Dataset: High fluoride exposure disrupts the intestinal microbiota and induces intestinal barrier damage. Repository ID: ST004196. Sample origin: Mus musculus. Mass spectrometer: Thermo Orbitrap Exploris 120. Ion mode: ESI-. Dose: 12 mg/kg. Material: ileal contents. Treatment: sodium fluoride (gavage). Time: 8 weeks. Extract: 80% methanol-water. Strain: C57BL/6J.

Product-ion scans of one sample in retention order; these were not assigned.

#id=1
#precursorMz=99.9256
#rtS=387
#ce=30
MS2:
99.9256,999  83.9312,11
$$$$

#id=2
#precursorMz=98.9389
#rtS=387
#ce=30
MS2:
98.9389,999  98.9067,5  97.9311,11
$$$$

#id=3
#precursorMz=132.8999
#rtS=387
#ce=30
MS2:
132.9001,260  116.9203,33  115.9204,999  100.9333,228
$$$$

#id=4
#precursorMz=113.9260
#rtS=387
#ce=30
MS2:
113.9259,999  97.9311,31  44.9980,11
$$$$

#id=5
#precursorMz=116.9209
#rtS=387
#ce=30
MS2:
99.9257,999
$$$$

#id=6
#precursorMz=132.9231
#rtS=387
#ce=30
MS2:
132.9230,427  115.9204,999  100.9333,221
$$$$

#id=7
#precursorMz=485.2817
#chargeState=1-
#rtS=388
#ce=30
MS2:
485.2812,999  470.2614,6  116.9283,52  100.9334,48  53.9211,40
$$$$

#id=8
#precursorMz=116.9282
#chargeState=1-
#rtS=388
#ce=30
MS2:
116.9284,999  99.9255,15
$$$$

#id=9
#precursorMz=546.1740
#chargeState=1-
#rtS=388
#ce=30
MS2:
528.7093,67  500.1651,169  410.2711,999  404.7474,72  313.9877,65  295.1593,65  148.0436,103  134.8946,275  100.9331,76  87.0728,67
$$$$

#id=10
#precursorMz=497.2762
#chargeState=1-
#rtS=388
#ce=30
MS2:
433.2613,999  393.1944,181  269.2470,94  152.9959,49  100.9336,294  71.9686,48  61.9885,58
$$$$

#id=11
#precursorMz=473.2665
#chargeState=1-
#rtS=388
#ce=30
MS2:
410.2708,97  175.0399,43  61.9882,999
$$$$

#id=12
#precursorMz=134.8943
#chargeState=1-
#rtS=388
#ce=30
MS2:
134.9216,8  134.8943,999  134.8661,20
$$$$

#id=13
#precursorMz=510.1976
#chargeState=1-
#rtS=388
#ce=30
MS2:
494.1864,351  476.1772,125  464.1756,119  447.1926,207  437.1160,105  148.9189,100  102.9311,253  101.9334,392  100.9334,999  99.0087,196
$$$$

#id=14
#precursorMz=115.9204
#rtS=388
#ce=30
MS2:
115.9204,999  99.9256,25
$$$$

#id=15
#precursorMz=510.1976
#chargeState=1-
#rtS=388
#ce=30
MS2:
494.1900,344  476.1787,133  464.1760,118  447.1934,175  232.9412,117  116.9289,94  102.9315,241  101.9336,366  100.9334,999  99.0086,179
$$$$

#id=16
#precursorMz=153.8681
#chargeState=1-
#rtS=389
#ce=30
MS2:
153.8683,999  78.0041,6
$$$$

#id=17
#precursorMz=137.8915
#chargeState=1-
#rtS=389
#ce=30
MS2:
137.8914,999  54.0113,6
$$$$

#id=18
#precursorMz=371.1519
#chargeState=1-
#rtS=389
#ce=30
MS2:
100.9334,999
$$$$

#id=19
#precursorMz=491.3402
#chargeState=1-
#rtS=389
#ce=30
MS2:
435.2623,64  434.2639,999  433.2619,223
$$$$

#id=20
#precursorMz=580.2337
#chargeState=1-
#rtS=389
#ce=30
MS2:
580.2312,310  544.2145,321  520.1892,281  503.1823,276  437.2634,195  283.2650,333  178.8846,176  152.9955,999  141.9594,332  78.9590,223
$$$$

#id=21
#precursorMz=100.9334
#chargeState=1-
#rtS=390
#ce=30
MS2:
100.9333,999  99.9254,10
$$$$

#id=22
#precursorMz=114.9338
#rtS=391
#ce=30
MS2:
114.9338,999  99.9256,131  97.9312,18  71.0137,5  41.9984,7
$$$$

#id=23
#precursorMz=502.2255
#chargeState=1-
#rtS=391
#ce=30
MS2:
485.2171,636  467.2073,303  427.1733,121  348.0848,141  335.0755,136  334.0733,130  170.9753,147  101.9335,316  100.9334,999  99.9258,130
$$$$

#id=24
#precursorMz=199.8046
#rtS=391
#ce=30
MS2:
199.8046,999  164.8357,378  162.8388,472  99.9256,59
$$$$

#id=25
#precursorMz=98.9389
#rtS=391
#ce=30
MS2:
98.9389,999  98.9067,6  97.9313,8
$$$$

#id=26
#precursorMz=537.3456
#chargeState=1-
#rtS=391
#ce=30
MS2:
474.2972,113  455.3143,102  433.2619,814  340.3299,91  283.2641,62  164.0716,61  140.0120,72  100.9335,77  96.9601,91  61.9883,999
$$$$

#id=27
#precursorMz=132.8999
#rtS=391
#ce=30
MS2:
132.9001,284  115.9204,999  100.9334,231
$$$$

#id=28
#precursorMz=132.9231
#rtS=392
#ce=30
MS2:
132.9230,434  115.9204,999  100.9334,220
$$$$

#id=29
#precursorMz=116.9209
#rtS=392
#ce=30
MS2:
99.9256,999
$$$$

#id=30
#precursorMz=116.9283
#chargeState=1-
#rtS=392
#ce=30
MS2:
116.9284,999  99.9257,16
$$$$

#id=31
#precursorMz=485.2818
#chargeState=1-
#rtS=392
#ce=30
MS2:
485.2813,999  349.6729,5  313.1666,5  300.3430,5  116.9284,29  101.0720,5  100.9332,31  53.9211,41
$$$$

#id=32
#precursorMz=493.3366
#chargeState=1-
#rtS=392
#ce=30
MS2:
493.3404,215  436.2639,40  435.2615,999  434.2640,198  297.2791,93
$$$$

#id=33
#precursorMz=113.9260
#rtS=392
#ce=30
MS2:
113.9260,999  97.9314,31  46.0014,7  44.9981,9
$$$$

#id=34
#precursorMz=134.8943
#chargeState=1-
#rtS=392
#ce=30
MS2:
134.8943,999  117.9178,5
$$$$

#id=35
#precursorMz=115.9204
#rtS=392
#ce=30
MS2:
115.9204,999  99.9256,25
$$$$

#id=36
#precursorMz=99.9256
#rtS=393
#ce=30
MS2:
99.9256,999  83.9310,23
$$$$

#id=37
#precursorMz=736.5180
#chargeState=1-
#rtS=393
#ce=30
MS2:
736.5168,999  687.5406,6  279.2326,6  116.9281,8  100.9334,7
$$$$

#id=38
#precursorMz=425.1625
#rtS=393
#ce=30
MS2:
425.1630,151  407.1522,49  389.1418,56  237.0065,52  140.9494,47  124.9545,99  114.9338,304  98.9389,999  97.9311,625  82.9442,77
$$$$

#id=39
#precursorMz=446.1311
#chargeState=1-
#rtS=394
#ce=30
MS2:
446.1304,35  410.1533,35  378.3003,521  161.9178,32  135.9020,37  119.9075,194  118.8995,999  116.0714,136  103.9124,64
$$$$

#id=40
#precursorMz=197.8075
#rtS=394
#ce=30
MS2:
197.8076,999  162.8388,681  160.8419,243
$$$$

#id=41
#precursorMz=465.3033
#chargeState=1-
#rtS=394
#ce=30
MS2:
465.3030,999  96.9599,76
$$$$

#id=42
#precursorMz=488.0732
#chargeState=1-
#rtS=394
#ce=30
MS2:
488.0734,551  453.1058,67  160.8418,999
$$$$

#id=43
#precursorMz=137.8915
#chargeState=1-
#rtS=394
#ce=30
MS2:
138.0193,5  137.8914,999  136.8914,43
$$$$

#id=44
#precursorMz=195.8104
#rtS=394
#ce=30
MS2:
195.8105,999  160.8418,886  128.0100,142
$$$$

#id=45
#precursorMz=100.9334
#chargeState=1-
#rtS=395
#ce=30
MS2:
100.9616,5  100.9333,999  99.9256,10
$$$$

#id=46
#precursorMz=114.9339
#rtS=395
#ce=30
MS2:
114.9338,999  99.9256,144  97.9311,20
$$$$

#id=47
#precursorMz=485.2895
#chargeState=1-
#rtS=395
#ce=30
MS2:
485.2824,999  470.2661,211  453.2624,117  287.1285,38  234.0897,29  219.0670,42  182.0580,81  167.0341,40  100.9335,35  53.9213,35
$$$$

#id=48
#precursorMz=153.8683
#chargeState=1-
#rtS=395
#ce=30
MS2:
153.8682,999  104.8756,5
$$$$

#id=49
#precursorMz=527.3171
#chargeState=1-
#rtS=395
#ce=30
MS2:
527.3138,224  434.2606,46  433.2615,999  199.8508,160  184.8636,46  160.8416,187  134.8948,41  125.8733,72  100.9337,98  80.9650,43
$$$$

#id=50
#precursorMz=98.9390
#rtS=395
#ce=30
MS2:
98.9389,999  97.9312,10
$$$$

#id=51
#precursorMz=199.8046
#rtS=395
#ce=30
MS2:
199.8046,999  164.8358,493  162.8387,445  99.9255,70
$$$$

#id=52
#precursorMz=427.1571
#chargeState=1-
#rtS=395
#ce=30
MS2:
118.9266,183  117.9288,243  116.9284,325  116.0716,144  102.9315,704  101.9336,712  101.9241,531  100.9336,999  100.9258,454  99.9254,698
$$$$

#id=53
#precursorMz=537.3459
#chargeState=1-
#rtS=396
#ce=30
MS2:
455.3146,56  434.2648,69  433.2619,999  340.3305,44  309.2803,38  283.2619,36  116.9284,38  100.9334,56
$$$$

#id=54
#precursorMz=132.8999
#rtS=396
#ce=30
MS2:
132.9002,236  116.9204,35  115.9204,999  100.9334,232
$$$$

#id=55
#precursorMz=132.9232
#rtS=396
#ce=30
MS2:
132.9230,428  116.9203,32  115.9204,999  100.9334,228
$$$$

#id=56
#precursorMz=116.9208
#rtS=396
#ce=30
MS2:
99.9256,999
$$$$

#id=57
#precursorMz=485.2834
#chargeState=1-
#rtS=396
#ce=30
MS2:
485.2818,999  470.2657,91  453.2640,48  450.3000,46  219.0669,19  182.0582,27  164.0714,22  116.9283,35  100.9332,42  53.9212,37
$$$$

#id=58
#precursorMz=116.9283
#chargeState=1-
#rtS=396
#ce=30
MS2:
116.9284,999  99.9256,14
$$$$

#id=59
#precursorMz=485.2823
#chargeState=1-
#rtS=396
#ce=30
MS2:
485.2817,999  470.2665,53  453.2619,31  450.2972,41  182.0584,18  167.0348,14  164.0710,24  116.9281,56  100.9334,54  53.9212,39
$$$$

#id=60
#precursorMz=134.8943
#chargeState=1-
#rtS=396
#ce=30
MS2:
134.9218,9  134.8943,999  134.8661,22
$$$$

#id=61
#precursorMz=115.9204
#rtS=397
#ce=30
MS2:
115.9204,999  99.9256,25
$$$$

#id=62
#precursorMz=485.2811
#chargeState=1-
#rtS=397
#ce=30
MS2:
485.2814,999  470.2668,23  453.2651,10  450.2996,52  182.0589,7  164.0711,23  116.9280,14  100.9335,18  53.9212,39
$$$$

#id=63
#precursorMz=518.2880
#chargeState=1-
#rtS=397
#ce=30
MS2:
451.3039,62  450.3001,999  164.0713,465  147.0447,63  58.0298,30
$$$$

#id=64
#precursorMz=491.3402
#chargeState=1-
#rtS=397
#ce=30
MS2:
436.2624,31  435.2608,999  434.2641,192
$$$$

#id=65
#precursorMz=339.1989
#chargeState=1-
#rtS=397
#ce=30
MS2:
339.1948,999  271.2253,16  163.1125,69  74.0243,8
$$$$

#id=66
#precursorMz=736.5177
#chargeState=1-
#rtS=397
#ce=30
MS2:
736.5167,999  279.2322,9  144.9235,6  100.9331,7
$$$$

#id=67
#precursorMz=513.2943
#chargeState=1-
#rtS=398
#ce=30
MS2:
513.2874,999  450.2987,34  300.7951,17  164.0721,19  100.9334,115  92.1256,14  61.9883,401  57.0331,45
$$$$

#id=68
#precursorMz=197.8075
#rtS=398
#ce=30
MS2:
197.8076,999  162.8387,661  160.8416,244
$$$$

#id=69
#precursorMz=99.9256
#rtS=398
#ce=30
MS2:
99.9256,999  83.9314,18
$$$$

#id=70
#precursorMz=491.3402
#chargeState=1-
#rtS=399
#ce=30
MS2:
436.2626,32  435.2610,999  434.2641,220
$$$$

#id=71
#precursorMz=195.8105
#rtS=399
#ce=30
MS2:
195.8105,999  160.8418,953  128.0099,111
$$$$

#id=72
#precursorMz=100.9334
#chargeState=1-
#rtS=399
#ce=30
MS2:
100.9333,999  99.9257,11
$$$$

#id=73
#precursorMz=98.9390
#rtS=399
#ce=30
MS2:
98.9389,999  97.9310,10
$$$$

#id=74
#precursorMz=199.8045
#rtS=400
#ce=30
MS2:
199.8045,999  164.8357,465  162.8387,443  156.1034,15  99.9254,82
$$$$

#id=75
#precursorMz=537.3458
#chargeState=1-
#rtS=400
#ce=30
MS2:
499.2380,75  434.2660,51  433.2616,999  100.9334,31
$$$$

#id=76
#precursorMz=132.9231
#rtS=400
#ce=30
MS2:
132.9229,437  116.9202,30  115.9203,999  100.9333,218
$$$$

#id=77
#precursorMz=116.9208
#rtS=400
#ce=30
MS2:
99.9256,999
$$$$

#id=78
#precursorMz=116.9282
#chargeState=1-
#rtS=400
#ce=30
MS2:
116.9285,999  99.9256,19
$$$$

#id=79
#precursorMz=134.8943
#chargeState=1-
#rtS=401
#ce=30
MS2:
134.8943,999  117.9177,6
$$$$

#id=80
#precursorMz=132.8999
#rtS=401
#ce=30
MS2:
132.9003,187  115.9204,999  100.9333,226
$$$$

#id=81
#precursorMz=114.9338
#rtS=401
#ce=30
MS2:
114.9338,999  99.9256,162  97.9310,19
$$$$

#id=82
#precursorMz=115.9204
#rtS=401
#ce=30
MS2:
115.9203,999  99.9256,27
$$$$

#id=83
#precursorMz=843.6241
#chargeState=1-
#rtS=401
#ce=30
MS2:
427.3029,52  426.2999,999  416.3156,644  164.0713,233  147.0450,33  130.0871,195  128.0098,35
$$$$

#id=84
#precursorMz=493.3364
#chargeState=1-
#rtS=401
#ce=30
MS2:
493.3372,68  436.2625,644  435.2618,600  434.2644,56  427.3033,42  426.2999,999  297.2791,360  196.0374,35  164.0713,301  147.0447,37
$$$$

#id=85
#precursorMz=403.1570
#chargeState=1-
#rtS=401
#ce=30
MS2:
387.1495,433  118.9256,450  117.9284,495  116.9284,594  102.9314,529  101.9333,503  101.9240,782  100.9335,672  100.9257,801  99.9256,999
$$$$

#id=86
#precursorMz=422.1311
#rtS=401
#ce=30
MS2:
422.1316,117  386.1551,91  135.9022,48  119.9080,39  118.8995,999  103.9126,72
$$$$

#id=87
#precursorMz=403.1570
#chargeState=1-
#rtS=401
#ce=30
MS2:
387.1495,448  118.9256,422  117.9284,492  116.9283,594  102.9313,470  101.9332,494  101.9239,742  100.9335,630  100.9256,737  99.9256,999
$$$$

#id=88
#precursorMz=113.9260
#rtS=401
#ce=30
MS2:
113.9259,999  97.9312,34
$$$$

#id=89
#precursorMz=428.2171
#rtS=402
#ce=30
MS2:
383.3138,92  279.2513,88  165.0747,586  164.0713,999  148.0481,90  147.0449,171  101.9335,337  100.9334,859  92.0585,80  91.0552,194
$$$$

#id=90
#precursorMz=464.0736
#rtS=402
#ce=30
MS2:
464.0735,759  427.3788,79  427.3034,176  426.3001,347  406.2337,60  405.2301,156  196.0378,81  164.0712,165  160.8418,999  96.9599,186
$$$$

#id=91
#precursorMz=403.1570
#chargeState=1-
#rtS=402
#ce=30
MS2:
386.1483,226  368.1387,207  253.0157,87  117.9284,239  116.9283,623  101.9336,262  100.9335,626  100.9257,365  99.9256,999  84.9385,131
$$$$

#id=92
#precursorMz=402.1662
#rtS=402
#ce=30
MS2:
385.1464,195  367.1363,162  253.0167,117  235.0063,87  127.9568,87  116.9282,632  100.9333,672  99.9255,999  97.9312,95  84.9385,95
$$$$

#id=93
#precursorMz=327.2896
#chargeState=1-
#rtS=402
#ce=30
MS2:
327.2892,999  281.2842,143
$$$$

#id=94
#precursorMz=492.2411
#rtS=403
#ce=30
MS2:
492.2408,57  474.2306,52  434.2632,816  433.2612,999  212.9853,32  100.9333,151
$$$$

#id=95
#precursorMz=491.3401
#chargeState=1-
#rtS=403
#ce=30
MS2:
434.2638,46  433.2611,999
$$$$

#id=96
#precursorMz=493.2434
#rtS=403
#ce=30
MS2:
493.2445,49  475.2332,53  457.2214,32  435.2615,979  434.2637,999  433.2620,110  101.9334,49  100.9334,146
$$$$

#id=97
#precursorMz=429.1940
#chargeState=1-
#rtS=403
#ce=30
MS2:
393.3192,736  392.3158,999  255.2307,66  172.9544,735  154.9439,581  130.0871,455  116.9283,523  102.9314,74  101.9336,105  100.9334,727
$$$$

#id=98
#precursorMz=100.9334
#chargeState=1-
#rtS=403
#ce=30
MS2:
100.9333,999  99.9256,10
$$$$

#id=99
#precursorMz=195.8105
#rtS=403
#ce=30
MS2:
195.8106,999  160.8417,872  128.0101,102
$$$$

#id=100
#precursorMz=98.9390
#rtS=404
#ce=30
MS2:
98.9389,999  97.9311,12
$$$$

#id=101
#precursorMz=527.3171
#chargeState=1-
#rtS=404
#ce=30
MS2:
434.2614,35  433.2619,999  403.1746,39  116.9286,55  101.9337,47  100.9334,174
$$$$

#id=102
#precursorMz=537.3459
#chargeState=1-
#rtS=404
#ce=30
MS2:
434.2621,69  433.2617,999
$$$$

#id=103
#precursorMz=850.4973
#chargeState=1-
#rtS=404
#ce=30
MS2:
116.9282,999  99.9256,40
$$$$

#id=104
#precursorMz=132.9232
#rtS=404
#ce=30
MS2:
132.9229,431  115.9203,999  100.9333,223
$$$$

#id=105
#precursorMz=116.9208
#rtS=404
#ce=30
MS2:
99.9256,999
$$$$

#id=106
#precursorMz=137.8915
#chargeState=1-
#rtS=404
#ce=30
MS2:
137.8914,999  93.0343,8
$$$$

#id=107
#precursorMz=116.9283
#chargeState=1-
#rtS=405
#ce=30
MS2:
116.9285,999  99.9256,17
$$$$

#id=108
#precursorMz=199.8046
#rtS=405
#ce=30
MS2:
199.8045,999  179.7920,24  164.8358,497  162.8388,502  138.0396,26  99.9253,138
$$$$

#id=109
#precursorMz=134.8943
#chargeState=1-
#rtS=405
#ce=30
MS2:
134.9217,8  134.8943,999  134.8677,24
$$$$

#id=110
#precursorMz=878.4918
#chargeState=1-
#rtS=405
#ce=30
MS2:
425.3858,32  144.9231,430  116.9284,51  100.9333,999
$$$$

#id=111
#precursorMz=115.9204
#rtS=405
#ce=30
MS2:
115.9204,999  99.9256,24
$$$$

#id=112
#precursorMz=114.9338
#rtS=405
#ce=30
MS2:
114.9338,999  99.9256,145  97.9313,15  49.9430,6  41.9985,12
$$$$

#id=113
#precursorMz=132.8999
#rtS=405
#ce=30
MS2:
132.9002,219  115.9204,999  100.9334,222
$$$$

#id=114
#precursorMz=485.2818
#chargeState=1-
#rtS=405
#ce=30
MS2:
485.2816,999  382.2520,20  230.8435,5  182.8264,6  116.9283,7  100.9334,25  53.9212,37
$$$$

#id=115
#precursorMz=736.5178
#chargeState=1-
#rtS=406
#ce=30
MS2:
736.5168,999  687.5439,6  328.2758,6  327.2734,6  279.2306,8  116.9288,8  101.0242,6  89.0241,9
$$$$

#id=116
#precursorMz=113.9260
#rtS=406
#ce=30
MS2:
113.9260,999  97.9310,30  44.9981,10
$$$$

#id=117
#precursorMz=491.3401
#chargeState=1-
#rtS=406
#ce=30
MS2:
435.2607,999  434.2638,211
$$$$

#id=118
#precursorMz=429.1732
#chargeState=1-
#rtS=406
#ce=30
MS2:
429.1721,334  411.1617,70  393.1516,188  392.3141,67  172.9548,99  154.9438,99  116.9283,655  100.9334,559  99.9256,999  84.9386,106
$$$$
